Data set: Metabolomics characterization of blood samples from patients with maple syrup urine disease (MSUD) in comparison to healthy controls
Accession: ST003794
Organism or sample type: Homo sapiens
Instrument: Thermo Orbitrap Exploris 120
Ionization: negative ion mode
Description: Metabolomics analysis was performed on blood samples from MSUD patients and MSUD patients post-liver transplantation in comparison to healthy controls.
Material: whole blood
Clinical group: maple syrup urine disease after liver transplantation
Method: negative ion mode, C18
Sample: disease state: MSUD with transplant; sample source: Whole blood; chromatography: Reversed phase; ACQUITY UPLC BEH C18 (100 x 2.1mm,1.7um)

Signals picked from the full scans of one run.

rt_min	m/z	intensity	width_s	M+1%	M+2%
0.48	102.9568	3.6e6	1	-	-
0.48	164.0115	1.9e6	1	-	-
0.48	118.9308	1.8e6	1	-	-
0.48	186.0387	1.8e6	2	-	-
0.48	104.0353	1.4e6	1	-	-
0.48	370.8851	1.3e6	1	-	-
0.48	104.9539	1.2e6	1	-	-
0.48	288.8822	1.2e6	1	-	-
0.48	372.8823	1.1e6	1	-	-
0.48	388.8564	1.1e6	1	-	-
0.48	272.9082	9.8e5	1	-	-
0.48	386.8591	9.4e5	1	-	-
0.48	468.8621	9.3e5	1	-	-
0.48	131.0462	8.0e5	1	-	-
0.48	198.9756	8.0e5	1	-	-
0.49	141.0169	7.6e7	1	4	1
0.49	156.9908	3.7e7	1	4	7
0.49	89.0244	2.0e7	1	7	1
0.49	171.0275	1.5e7	1	6	-
0.49	127.0013	1.3e7	2	3	-
0.49	305.0232	9.2e6	1	-	-
0.49	223.0200	6.5e6	1	7	-
0.49	403.0002	5.4e6	1	-	-
0.49	394.9296	2.6e6	1	10	44
0.49	500.9773	2.5e6	1	-	-
0.49	306.9815	2.5e6	1	-	-
0.49	124.0074	2.4e6	2	-	-
0.49	312.9266	2.4e6	1	-	-
0.49	410.9036	2.2e6	1	-	-
0.49	296.9526	2.0e6	1	-	-
0.49	492.9067	1.5e6	1	-	-
0.49	388.9845	1.4e6	1	-	-
0.49	378.9557	1.4e6	1	-	-
0.49	209.0043	1.3e6	1	-	-
0.49	328.9006	1.3e6	1	-	-
0.49	508.8806	1.2e6	1	-	-
0.49	156.0279	1.2e6	1	-	-
0.49	314.9240	1.2e6	1	-	-
0.49	464.9631	1.1e6	2	-	-
0.49	582.9804	1.1e6	1	-	-
